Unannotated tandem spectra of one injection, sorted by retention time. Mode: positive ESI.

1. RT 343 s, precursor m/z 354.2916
125.114: 25%
159.070: 71%
172.074: 82%
182.106: 25%
185.086: 32%
186.093: 24%
193.123: 41%
198.097: 80%
203.108: 32%
352.270: 100%

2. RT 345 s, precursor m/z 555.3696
169.046: 9%
187.060: 20%
211.134: 52%
221.036: 7%
239.166: 32%
357.193: 95%
358.195: 10%
385.217: 32%
409.291: 100%
410.294: 28%

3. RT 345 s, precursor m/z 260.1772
146.069: 26%
147.071: 62%
168.174: 32%
175.061: 100%
176.059: 30%
187.060: 22%
188.076: 41%
204.099: 23%
245.169: 27%
246.181: 50%

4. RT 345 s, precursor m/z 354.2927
158.057: 17%
159.073: 61%
160.091: 20%
172.080: 100%
185.008: 26%
200.103: 21%
209.092: 16%
307.346: 16%
310.236: 17%
352.273: 45%

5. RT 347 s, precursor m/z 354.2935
159.070: 47%
172.077: 100%
186.102: 19%
198.089: 49%
209.138: 22%
212.117: 20%
285.211: 22%
288.222: 19%
295.309: 19%
352.284: 32%

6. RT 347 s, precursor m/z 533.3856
107.087: 21%
115.081: 12%
135.121: 22%
153.130: 100%
163.151: 53%
164.149: 12%
171.140: 45%
181.161: 84%
182.164: 14%
199.173: 29%

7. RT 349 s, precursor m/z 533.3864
97.071: 9%
111.118: 11%
135.120: 28%
153.130: 100%
154.133: 7%
163.150: 52%
171.140: 40%
181.162: 95%
182.162: 11%
199.173: 43%

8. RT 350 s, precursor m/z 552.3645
123.119: 12%
153.130: 12%
169.044: 12%
181.157: 14%
187.060: 12%
211.131: 62%
340.312: 12%
357.187: 87%
385.220: 24%
409.295: 100%

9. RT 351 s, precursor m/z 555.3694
187.062: 12%
211.130: 66%
239.161: 25%
280.162: 10%
286.168: 16%
339.183: 10%
357.196: 50%
385.216: 33%
409.294: 100%
410.296: 20%

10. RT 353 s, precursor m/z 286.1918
147.064: 16%
158.068: 8%
160.075: 9%
175.066: 62%
176.064: 11%
186.057: 100%
187.060: 21%
188.068: 28%
200.073: 14%
214.089: 16%

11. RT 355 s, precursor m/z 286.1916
105.072: 9%
146.058: 17%
147.067: 13%
172.073: 9%
175.063: 96%
185.986: 11%
186.058: 100%
188.070: 49%
189.069: 11%
202.090: 11%

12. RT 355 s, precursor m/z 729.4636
239.163: 48%
315.109: 100%
333.123: 25%
437.329: 95%
438.329: 26%
531.274: 43%
584.373: 15%
685.436: 23%
686.445: 17%
693.363: 15%

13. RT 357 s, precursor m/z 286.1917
146.061: 43%
147.065: 24%
174.067: 21%
175.066: 62%
176.068: 19%
181.050: 17%
186.056: 100%
188.075: 28%
200.074: 25%
201.078: 22%

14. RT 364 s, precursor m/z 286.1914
146.063: 59%
147.072: 29%
159.068: 25%
174.052: 37%
175.064: 100%
176.068: 28%
186.056: 100%
187.064: 35%
188.072: 37%
189.079: 31%

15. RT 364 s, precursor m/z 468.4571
84.080: 7%
102.088: 8%
243.270: 7%
311.295: 55%
312.296: 24%
328.320: 37%
329.330: 8%
368.353: 100%
369.358: 29%
412.364: 8%

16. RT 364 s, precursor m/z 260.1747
147.076: 40%
148.069: 21%
158.065: 19%
175.066: 100%
175.172: 45%
176.127: 29%
185.051: 21%
186.058: 47%
188.069: 29%
214.126: 26%

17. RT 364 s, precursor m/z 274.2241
96.963: 17%
159.068: 53%
160.067: 26%
175.063: 43%
197.076: 29%
218.137: 36%
230.179: 20%
258.186: 100%
259.193: 66%
272.199: 49%

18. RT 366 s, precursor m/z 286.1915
147.068: 32%
174.059: 16%
175.062: 100%
186.054: 75%
187.064: 15%
188.072: 29%
189.070: 12%
192.062: 11%
202.089: 19%
213.102: 18%

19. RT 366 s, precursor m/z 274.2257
107.074: 24%
147.130: 20%
174.089: 19%
183.071: 18%
199.085: 28%
230.160: 28%
244.179: 26%
258.183: 100%
259.198: 70%
272.198: 30%

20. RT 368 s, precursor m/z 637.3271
147.116: 25%
337.025: 30%
338.023: 15%
351.196: 10%
393.084: 41%
394.091: 10%
525.179: 38%
526.186: 26%
581.244: 100%
582.250: 12%

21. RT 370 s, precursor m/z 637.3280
117.064: 9%
147.121: 25%
337.027: 48%
338.020: 11%
393.086: 38%
394.091: 12%
525.183: 32%
581.246: 100%
582.252: 22%
635.158: 9%

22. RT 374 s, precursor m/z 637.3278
147.119: 9%
239.048: 10%
337.027: 58%
338.030: 11%
393.089: 40%
394.094: 10%
525.182: 38%
526.188: 8%
581.244: 100%
582.251: 26%

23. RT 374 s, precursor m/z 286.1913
105.072: 11%
146.066: 27%
172.067: 10%
175.060: 17%
186.057: 100%
187.060: 9%
188.071: 64%
200.072: 22%
202.092: 10%
284.334: 12%

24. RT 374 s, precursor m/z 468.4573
84.080: 9%
159.101: 8%
202.101: 7%
311.299: 43%
312.294: 7%
329.349: 7%
368.351: 100%
369.368: 9%
370.365: 11%
412.376: 8%

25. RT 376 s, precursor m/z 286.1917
147.066: 28%
175.061: 40%
176.072: 25%
186.054: 100%
187.060: 45%
192.080: 25%
202.090: 27%
231.157: 25%
272.203: 29%
284.210: 20%

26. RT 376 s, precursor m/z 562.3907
95.084: 40%
163.150: 77%
181.155: 100%
192.177: 35%
199.172: 81%
200.175: 40%
217.178: 36%
510.999: 42%
559.406: 72%
560.413: 46%

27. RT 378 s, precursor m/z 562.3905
122.110: 46%
139.140: 45%
151.100: 46%
181.158: 91%
184.116: 48%
199.172: 100%
377.219: 49%
389.172: 43%
393.194: 54%
559.412: 51%

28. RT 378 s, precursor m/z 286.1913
147.068: 43%
174.054: 41%
175.060: 95%
186.055: 96%
188.067: 50%
200.076: 45%
258.186: 52%
272.200: 100%
273.210: 43%
284.303: 33%

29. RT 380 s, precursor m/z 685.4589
205.120: 59%
250.178: 53%
266.163: 100%
267.256: 59%
288.200: 78%
361.322: 75%
424.257: 69%
627.343: 59%
683.434: 56%

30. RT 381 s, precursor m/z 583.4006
187.057: 24%
239.160: 100%
311.293: 33%
359.180: 24%
368.350: 34%
385.228: 67%
386.223: 32%
414.259: 25%
437.326: 75%
438.342: 31%

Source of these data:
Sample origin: Pseudomonas aeruginosa
Mass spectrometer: microTOF LC
Preparation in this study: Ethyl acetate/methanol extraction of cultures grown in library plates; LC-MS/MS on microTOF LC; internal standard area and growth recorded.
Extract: ethyl acetate/methanol
Genotype: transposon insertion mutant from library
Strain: PA14
Title: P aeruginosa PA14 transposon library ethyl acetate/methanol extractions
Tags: proteomics
